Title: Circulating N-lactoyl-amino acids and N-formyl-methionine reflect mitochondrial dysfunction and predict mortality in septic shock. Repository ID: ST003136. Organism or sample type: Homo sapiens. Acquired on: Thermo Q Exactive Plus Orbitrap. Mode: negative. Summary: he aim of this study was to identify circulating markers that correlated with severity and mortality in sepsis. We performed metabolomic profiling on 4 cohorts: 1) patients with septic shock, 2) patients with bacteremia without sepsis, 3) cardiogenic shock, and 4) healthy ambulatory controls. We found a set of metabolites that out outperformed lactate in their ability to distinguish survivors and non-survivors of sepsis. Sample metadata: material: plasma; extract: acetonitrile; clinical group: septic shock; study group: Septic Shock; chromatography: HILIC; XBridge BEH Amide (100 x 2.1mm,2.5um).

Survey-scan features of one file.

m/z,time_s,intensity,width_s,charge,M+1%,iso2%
300.005,425,6.1e4,13,-,-,-
204.034,425,4.7e4,18,-,-,-
273.891,425,3.5e4,59,-,-,-
191.039,425,3.5e4,9,-,-,-
439.033,427,1.1e5,59,-,-,-
320.062,427,9.4e4,5,-,-,-
141.011,427,3.7e4,11,-,-,-
174.041,428,1.1e5,29,-,-,-
137.036,428,8.1e4,65,-,-,-
74.007,428,3.7e4,19,-,-,-
152.047,428,3.5e4,125,-,-,-
296.038,429,2.5e5,20,1,9,-
120.012,429,2.3e5,24,-,-,-
112.040,429,1.8e5,63,-,-,-
146.046,429,1.3e5,144,-,-,-
240.001,429,9.2e4,23,-,-,-
151.985,429,5.8e4,22,-,-,-
276.973,429,4.1e4,31,-,-,-
349.089,429,4.1e4,6,-,-,-
240.015,429,3.5e4,20,-,-,-
172.958,430,8.5e5,6,-,-,-
260.999,430,2.1e5,32,-,-,-
723.708,430,1.3e5,10,2,54,-
722.708,430,1.2e5,10,2,73,-
455.007,430,7.8e4,64,-,-,-
190.018,430,7.2e4,33,-,-,-
300.991,430,5.8e4,36,-,-,-
141.023,430,4.0e4,47,-,-,-
195.051,432,7.1e5,113,1,7,-
253.032,433,7.4e4,33,-,-,-
202.120,433,5.1e4,15,-,-,-
221.060,433,4.1e4,11,-,-,-
200.945,434,7.7e4,66,-,-,-
724.709,434,3.7e4,10,-,-,-
132.030,435,3.2e5,154,1,5,-
168.078,435,8.3e4,50,-,-,-
145.062,438,2.1e5,86,-,-,-
82.954,438,4.2e4,65,-,-,-
149.045,438,3.5e4,94,-,-,-
131.046,439,6.3e4,82,-,-,-
147.041,439,5.2e4,52,-,-,-
164.978,439,3.9e4,70,-,-,-
154.062,441,6.7e5,19,1,7,-
94.981,441,5.9e5,23,-,-,-
220.945,441,1.4e5,63,-,-,-
182.989,441,5.7e4,120,-,-,-
141.012,441,3.8e4,21,-,-,-
104.036,441,3.6e4,84,-,-,-
165.040,442,2.6e5,127,1,7,-
135.030,443,6.1e5,118,-,-,-
204.971,443,2.0e5,63,-,-,-
286.917,443,3.7e4,47,-,-,-
352.946,443,3.5e4,51,-,-,-
99.007,444,7.5e5,389,-,-,-
100.986,444,2.4e5,283,-,-,-
114.980,444,7.3e4,244,-,-,-
368.976,444,4.1e4,53,-,-,-
158.970,444,3.7e4,80,-,-,-
155.046,447,1.2e5,97,-,-,-
302.948,447,7.6e4,59,-,-,-
270.943,447,5.0e4,54,-,-,-
274.141,447,3.5e4,12,-,-,-
154.062,448,6.5e5,22,-,-,-
246.981,448,2.8e5,64,1,7,-
107.046,448,1.2e5,82,-,-,-
183.016,448,7.0e4,97,-,-,-
193.035,448,5.0e4,86,-,-,-
384.951,448,3.6e4,54,-,-,-
344.959,450,6.6e4,56,-,-,-
220.887,450,3.6e4,62,-,-,-
345.015,451,5.7e4,56,-,-,-
283.139,452,3.9e4,13,-,-,-
201.136,454,3.1e5,12,1,8,-
139.026,455,6.1e4,94,-,-,-
223.118,455,3.6e4,12,-,-,-
142.996,459,7.3e4,80,-,-,-
204.913,460,5.8e4,61,-,-,-
144.976,461,4.4e4,239,-,-,-
181.010,463,5.9e5,274,-,-,-
167.021,464,1.7e5,98,-,-,-
328.985,465,1.0e5,61,-,-,-
286.974,465,9.9e4,58,-,-,-
180.952,465,4.5e4,103,-,-,-
263.013,467,1.2e5,64,-,-,-
196.984,467,7.6e4,131,-,-,-
116.960,467,4.4e4,115,-,-,-
410.988,467,3.5e4,61,-,-,-
182.032,468,4.8e5,111,-,-,-
262.955,470,1.6e5,61,-,-,-
282.958,470,1.5e5,47,-,-,-
298.932,470,9.5e4,44,-,-,-
278.987,470,4.1e4,61,-,-,-
116.973,472,5.3e4,54,-,-,-
276.950,473,3.6e4,43,-,-,-
200.986,476,1.1e5,64,-,-,-
364.961,476,6.9e4,41,-,-,-
380.935,476,5.6e4,39,-,-,-
411.043,476,5.1e4,101,-,-,-
116.929,478,7.2e5,84,-,-,-
187.120,481,1.5e5,13,-,-,-
